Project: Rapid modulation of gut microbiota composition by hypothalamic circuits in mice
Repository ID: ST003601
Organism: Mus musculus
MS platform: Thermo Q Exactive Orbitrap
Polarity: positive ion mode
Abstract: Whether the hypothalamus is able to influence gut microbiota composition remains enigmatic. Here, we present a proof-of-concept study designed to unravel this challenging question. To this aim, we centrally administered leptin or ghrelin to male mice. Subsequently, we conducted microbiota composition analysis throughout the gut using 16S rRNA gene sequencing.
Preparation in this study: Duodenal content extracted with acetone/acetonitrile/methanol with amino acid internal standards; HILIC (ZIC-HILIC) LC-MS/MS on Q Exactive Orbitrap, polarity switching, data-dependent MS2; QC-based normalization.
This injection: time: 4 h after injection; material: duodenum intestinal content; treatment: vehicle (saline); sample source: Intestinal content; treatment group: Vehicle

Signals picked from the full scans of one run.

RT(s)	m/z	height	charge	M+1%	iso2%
219	125.096	5.2e5	1	11	-
219	240.123	5.1e5	-	-	-
219	358.331	4.9e5	1	22	-
219	331.161	4.0e5	-	-	-
219	150.055	3.7e5	-	-	-
219	148.051	2.8e5	-	-	-
219	189.069	2.7e5	-	-	-
219	144.066	2.6e5	-	-	-
219	147.994	2.4e5	-	-	-
219	759.435	2.2e5	-	-	-
219	393.151	2.1e5	-	-	-
219	148.035	1.9e5	-	-	-
219	348.187	1.5e5	-	-	-
219	588.298	1.5e5	-	-	-
219	820.514	1.3e5	-	-	-
219	148.033	1.2e5	-	-	-
219	302.171	1.2e5	-	-	-
219	486.292	1.1e5	-	-	-
219	454.266	9.5e4	-	-	-
219	373.208	8.7e4	-	-	-
219	444.245	7.9e4	-	-	-
219	272.113	7.7e4	-	-	-
219	848.545	7.5e4	-	-	-
219	673.479	6.5e4	-	-	-
219	231.170	6.1e4	-	-	-
219	155.081	6.0e4	-	-	-
219	688.490	5.8e4	-	-	-
219	76.076	5.6e4	-	-	-
219	160.097	5.3e4	-	-	-
219	180.102	5.0e4	-	-	-
219	226.144	4.8e4	-	-	-
219	146.027	4.8e4	-	-	-
219	701.510	4.6e4	-	-	-
219	152.058	4.4e4	-	-	-
219	124.087	4.0e4	-	-	-
219	168.123	3.9e4	-	-	-
219	72.044	3.3e4	-	-	-
222	647.339	1.7e6	1	31	10
222	115.050	4.5e5	-	-	-
222	442.367	3.5e5	1	39	-
222	102.037	2.7e5	-	-	-
222	387.223	1.6e5	-	-	-
222	257.113	1.5e5	-	-	-
222	154.061	1.5e5	-	-	-
222	470.297	9.5e4	-	-	-
222	369.216	6.9e4	-	-	-
222	110.060	6.7e4	-	-	-
222	83.052	5.6e4	-	-	-
222	156.072	4.5e4	-	-	-
222	86.024	4.0e4	-	-	-
226	100.076	1.1e6	-	-	-
226	426.372	8.0e5	1	29	-
226	306.111	6.4e5	-	-	-
226	221.111	4.8e5	-	-	-
226	289.227	4.8e5	1	17	-
226	234.079	2.8e5	-	-	-
226	424.357	2.3e5	-	-	-
226	286.103	2.1e5	-	-	-
226	194.117	2.1e5	-	-	-
226	154.122	1.5e5	-	-	-
226	144.175	1.1e5	-	-	-
226	514.323	6.8e4	-	-	-
226	651.345	6.5e4	-	-	-
226	150.077	5.5e4	-	-	-
226	521.511	4.8e4	-	-	-
226	208.119	4.7e4	-	-	-
226	80.037	3.9e4	-	-	-
229	446.224	8.5e5	1	26	-
229	464.282	8.5e5	1	29	-
229	200.237	8.1e5	-	-	-
229	412.357	4.2e5	1	26	-
229	428.352	3.1e5	-	-	-
229	83.040	2.4e5	-	-	-
229	152.107	1.8e5	-	-	-
229	463.251	1.3e5	-	-	-
229	498.325	1.3e5	-	-	-
229	103.955	1.3e5	-	-	-
229	169.069	1.1e5	-	-	-
229	316.186	1.1e5	-	-	-
229	533.325	8.6e4	-	-	-
229	664.365	8.0e4	-	-	-
229	196.133	6.9e4	-	-	-
229	311.123	6.8e4	-	-	-
229	105.953	5.6e4	-	-	-
229	108.081	5.1e4	-	-	-
229	167.082	4.9e4	-	-	-
229	95.057	4.8e4	-	-	-
229	145.108	4.8e4	-	-	-
229	142.086	4.7e4	-	-	-
229	165.102	4.0e4	-	-	-
229	226.165	3.4e4	-	-	-
229	170.092	3.3e4	-	-	-
232	416.388	1.3e6	1	29	-
232	232.181	1.1e6	1	16	-
232	182.190	7.7e5	-	-	-
232	482.293	6.6e5	1	35	-
232	102.091	6.6e5	-	-	-
232	84.057	5.5e5	-	-	-
232	60.045	3.8e5	-	-	-
232	67.042	3.3e5	-	-	-
232	402.198	2.8e5	1	25	-
232	286.176	2.8e5	-	-	-
232	183.076	2.4e5	-	-	-
232	326.207	1.8e5	-	-	-
232	442.229	1.8e5	1	23	-
232	442.266	1.1e5	-	-	-
232	517.262	9.9e4	-	-	-
232	389.185	9.7e4	-	-	-
232	419.225	9.2e4	-	-	-
232	316.150	6.4e4	-	-	-
232	100.039	5.8e4	-	-	-
232	110.054	4.5e4	-	-	-
232	144.081	3.4e4	-	-	-
235	100.076	1.0e6	-	-	-
235	260.185	2.7e5	-	-	-
235	349.248	2.5e5	-	-	-
235	587.340	8.2e4	-	-	-
235	522.286	3.5e4	-	-	-
235	87.055	3.2e4	-	-	-
239	175.126	1.6e6	-	-	-
242	246.170	4.6e5	-	-	-
242	545.293	2.0e5	1	28	-
242	414.234	1.7e5	-	-	-
242	562.319	1.4e5	-	-	-
242	218.165	1.2e5	-	-	-
242	236.201	1.1e5	-	-	-
242	403.164	9.2e4	-	-	-
242	402.357	8.8e4	-	-	-
245	122.096	9.2e5	-	-	-
245	173.132	8.8e5	-	-	-
245	227.139	4.5e5	1	9	-
245	358.331	2.5e5	-	-	-
245	222.185	2.2e5	-	-	-
245	211.108	1.5e5	-	-	-
245	186.222	8.8e4	-	-	-
245	580.242	7.8e4	-	-	-
245	319.150	5.1e4	-	-	-
245	129.331	5.0e4	-	-	-
245	232.081	4.6e4	-	-	-
245	85.061	4.3e4	-	-	-
245	147.996	4.3e4	-	-	-
245	95.085	3.5e4	-	-	-
245	249.054	3.2e4	-	-	-
248	83.041	2.2e5	-	-	-
248	180.138	2.1e5	-	-	-
248	601.319	1.3e5	1	32	-
252	446.399	5.5e5	1	34	-
252	67.042	2.7e5	-	-	-
252	204.149	1.3e5	-	-	-
252	293.186	1.3e5	-	-	-
252	194.154	1.1e5	-	-	-
252	252.149	8.3e4	-	-	-
252	208.170	8.1e4	-	-	-
252	162.128	5.3e4	-	-	-
252	209.165	4.5e4	-	-	-
255	444.383	1.8e6	1	28	-
255	312.191	9.2e5	1	15	-
255	83.058	5.7e5	-	-	-
255	414.336	4.1e5	-	-	-
255	442.368	3.7e5	-	-	-
255	496.272	3.5e5	1	23	-
255	514.283	2.9e5	1	26	-
255	661.318	2.6e5	1	37	-
255	387.187	2.3e5	-	-	-
255	229.118	2.1e5	-	-	-
255	247.129	2.0e5	-	-	-
255	375.187	1.7e5	-	-	-
255	229.133	1.4e5	-	-	-
255	496.327	1.1e5	-	-	-
255	196.170	1.0e5	-	-	-
255	81.042	9.9e4	-	-	-
255	240.195	9.8e4	-	-	-
255	332.298	9.5e4	-	-	-
255	101.071	6.9e4	-	-	-
255	326.109	6.5e4	-	-	-
255	513.353	5.4e4	-	-	-
255	348.176	4.7e4	-	-	-
255	170.096	4.5e4	-	-	-
255	228.232	3.8e4	-	-	-
255	557.292	3.5e4	-	-	-
255	248.175	3.3e4	-	-	-
258	226.143	1.7e5	-	-	-
258	440.352	1.0e5	-	-	-
261	767.400	5.1e5	-	-	-
261	781.380	4.3e5	-	-	-
261	320.160	4.1e5	-	-	-
261	534.308	3.0e5	-	-	-
261	498.289	1.5e5	-	-	-
261	601.355	1.0e5	-	-	-
261	219.098	1.0e5	-	-	-
261	139.123	8.3e4	-	-	-
261	83.067	4.3e4	-	-	-
264	269.101	1.1e6	-	-	-
264	155.107	2.8e5	-	-	-
264	67.025	2.0e5	-	-	-
264	324.289	1.4e5	-	-	-
264	485.271	9.7e4	-	-	-
264	788.543	9.5e4	-	-	-
264	106.052	8.4e4	-	-	-
264	417.234	5.3e4	-	-	-
268	118.086	1.6e6	-	-	-
268	636.342	7.6e5	1	33	-
268	102.091	7.3e5	-	-	-
268	430.367	4.2e5	1	35	-
268	60.045	4.1e5	-	-	-
268	67.042	3.9e5	-	-	-
268	792.573	3.7e5	1	41	-
268	372.347	3.3e5	-	-	-
268	373.207	2.6e5	-	-	-
268	357.213	2.3e5	-	-	-
268	160.170	2.2e5	-	-	-
268	197.092	2.1e5	-	-	-
268	290.134	1.3e5	-	-	-
268	67.028	1.2e5	-	-	-
268	472.276	9.3e4	-	-	-
271	100.076	1.2e6	-	-	-
271	74.096	9.7e5	1	7	-
271	272.160	6.2e5	-	-	-
271	197.078	3.2e5	-	-	-
271	120.056	2.3e5	-	-	-
271	300.289	2.2e5	-	-	-
271	150.127	2.0e5	-	-	-
271	145.134	1.7e5	-	-	-
271	342.300	1.7e5	-	-	-
271	195.149	1.5e5	-	-	-
271	634.325	1.5e5	-	-	-
271	671.220	1.5e5	-	-	-
271	129.102	1.4e5	-	-	-
271	138.030	1.3e5	-	-	-
271	557.328	9.9e4	-	-	-
271	119.033	8.6e4	-	-	-
274	274.081	1.5e6	-	-	-
274	480.354	1.2e6	1	26	-
274	154.072	1.1e6	-	-	-
274	885.570	1.0e6	1	49	17
274	110.035	7.5e5	-	-	-
274	119.035	6.8e5	-	-	-
274	182.154	5.6e5	-	-	-
274	883.556	5.5e5	1	44	-
274	83.058	5.1e5	-	-	-
274	409.122	4.1e5	-	-	-
274	190.134	3.8e5	-	-	-
274	160.062	2.4e5	-	-	-
274	136.038	2.3e5	-	-	-
274	68.270	2.2e5	-	-	-
274	175.002	2.0e5	-	-	-
274	135.066	1.9e5	-	-	-
274	92.002	1.1e5	-	-	-
274	218.138	9.9e4	-	-	-
274	184.097	9.2e4	-	-	-
274	282.279	9.2e4	-	-	-
274	268.140	9.0e4	-	-	-
274	120.102	7.5e4	-	-	-
274	117.102	6.7e4	-	-	-
274	70.065	6.7e4	-	-	-
274	92.037	6.3e4	-	-	-
277	130.159	1.7e6	1	11	-
277	137.087	7.3e5	-	-	-
277	650.322	5.0e5	1	38	-
277	159.028	3.3e5	-	-	-
277	250.104	2.9e5	-	-	-
277	137.029	2.1e5	-	-	-
277	353.324	2.0e5	-	-	-
277	837.546	1.4e5	-	-	-
277	809.517	1.4e5	-	-	-
277	115.123	1.2e5	-	-	-
277	183.091	1.1e5	-	-	-
277	209.092	9.9e4	-	-	-
277	123.100	7.8e4	-	-	-
277	60.043	7.5e4	-	-	-
277	326.305	6.5e4	-	-	-
280	446.399	8.5e5	1	34	-
280	72.081	5.1e5	-	-	-
280	764.543	4.4e5	1	52	-
280	387.223	2.8e5	1	15	-
280	397.244	2.8e5	1	28	-
280	432.208	1.7e5	-	-	-
280	330.300	1.5e5	-	-	-
284	766.559	1.4e6	1	44	-
284	652.337	4.1e5	1	34	-
284	272.100	3.8e5	-	-	-
284	148.035	2.2e5	-	-	-
284	513.267	1.5e5	-	-	-
284	794.589	1.4e5	-	-	-
284	577.519	1.1e5	-	-	-
284	488.270	1.0e5	-	-	-
284	343.197	7.0e4	-	-	-
284	76.076	6.7e4	-	-	-
284	378.095	5.1e4	-	-	-
287	82.048	7.5e5	-	-	-
287	160.133	5.4e5	-	-	-
287	369.213	3.5e5	-	-	-
287	331.095	8.8e4	-	-	-
287	215.175	7.8e4	-	-	-
287	250.092	7.1e4	-	-	-
287	265.111	6.3e4	-	-	-
287	110.060	4.2e4	-	-	-
290	130.050	1.4e6	-	-	-
290	88.039	7.2e5	-	-	-
290	340.125	6.2e5	-	-	-
290	172.060	3.9e5	-	-	-
290	98.060	3.2e5	-	-	-
290	79.990	1.6e5	-	-	-
290	419.213	1.4e5	-	-	-
290	147.077	1.2e5	-	-	-
290	302.171	9.5e4	-	-	-
290	211.069	9.2e4	-	-	-
290	719.540	8.7e4	-	-	-
290	267.097	8.4e4	-	-	-
290	526.264	8.3e4	-	-	-
290	498.324	6.2e4	-	-	-
290	458.362	6.0e4	-	-	-
290	100.039	5.9e4	-	-	-
290	81.025	5.4e4	-	-	-
290	157.097	5.1e4	-	-	-
290	332.145	5.1e4	-	-	-
290	518.333	4.8e4	-	-	-
290	167.081	4.7e4	-	-	-
290	161.092	4.1e4	-	-	-
293	130.159	1.9e6	-	-	-
293	118.086	1.8e6	-	-	-
293	84.081	1.7e6	-	-	-
293	90.055	1.4e6	-	-	-
293	74.096	1.1e6	-	-	-
293	229.154	9.8e5	1	17	-
293	131.016	8.7e5	1	7	-
293	531.309	7.9e5	-	-	-
293	104.071	7.1e5	-	-	-
293	150.055	6.0e5	-	-	-
293	72.081	5.6e5	-	-	-
293	149.042	5.2e5	-	-	-
293	88.076	4.7e5	-	-	-
293	79.029	4.4e5	-	-	-
293	132.011	4.0e5	-	-	-
293	361.171	3.8e5	-	-	-
293	259.201	3.5e5	-	-	-
293	224.107	3.3e5	-	-	-
293	390.321	3.0e5	1	32	-
293	371.228	2.7e5	-	-	-
293	195.123	2.4e5	-	-	-
293	358.331	2.4e5	-	-	-
293	291.100	2.4e5	-	-	-
293	676.366	2.3e5	1	36	-
293	187.108	2.2e5	-	-	-
293	430.229	2.2e5	-	-	-
293	542.245	2.0e5	-	-	-
293	170.081	2.0e5	-	-	-
293	105.042	1.9e5	-	-	-
293	171.076	1.9e5	-	-	-
293	428.250	1.8e5	-	-	-
293	503.246	1.7e5	-	-	-
293	474.255	1.6e5	-	-	-
293	141.114	1.5e5	-	-	-
293	188.074	1.5e5	-	-	-
293	520.272	1.4e5	-	-	-
293	263.138	1.4e5	-	-	-
293	543.313	1.3e5	-	-	-
293	661.319	1.2e5	-	-	-
293	122.084	1.2e5	-	-	-
293	145.985	1.2e5	-	-	-
293	199.144	1.1e5	-	-	-
293	231.170	1.0e5	-	-	-
293	128.070	1.0e5	-	-	-
293	123.085	1.0e5	-	-	-
293	142.086	9.2e4	-	-	-
293	284.081	9.1e4	-	-	-
293	258.144	9.0e4	-	-	-
293	559.308	8.7e4	-	-	-
293	179.064	8.3e4	-	-	-
293	691.510	8.0e4	-	-	-
293	308.097	7.9e4	-	-	-
293	112.076	7.6e4	-	-	-
293	472.276	7.5e4	-	-	-
293	146.027	6.8e4	-	-	-
293	151.096	6.7e4	-	-	-
293	219.080	6.6e4	-	-	-
293	716.521	6.5e4	-	-	-
293	152.082	6.4e4	-	-	-
293	294.227	6.1e4	-	-	-
293	207.084	6.1e4	-	-	-
293	502.498	6.1e4	-	-	-
293	228.086	6.1e4	-	-	-
293	153.066	5.7e4	-	-	-
293	158.081	5.5e4	-	-	-
293	122.060	5.5e4	-	-	-
293	169.097	5.4e4	-	-	-
293	240.195	5.4e4	-	-	-
293	202.090	5.2e4	-	-	-
293	279.170	4.9e4	-	-	-
293	109.072	4.5e4	-	-	-
293	143.118	3.7e4	-	-	-
297	229.118	2.0e6	1	11	-
297	210.091	6.1e5	-	-	-
297	432.383	5.7e5	1	29	-
297	148.037	5.5e5	-	-	-
297	120.081	5.2e5	-	-	-
297	215.139	4.7e5	1	12	-
297	148.048	4.4e5	-	-	-
297	104.107	2.9e5	-	-	-
297	663.334	2.9e5	-	-	-
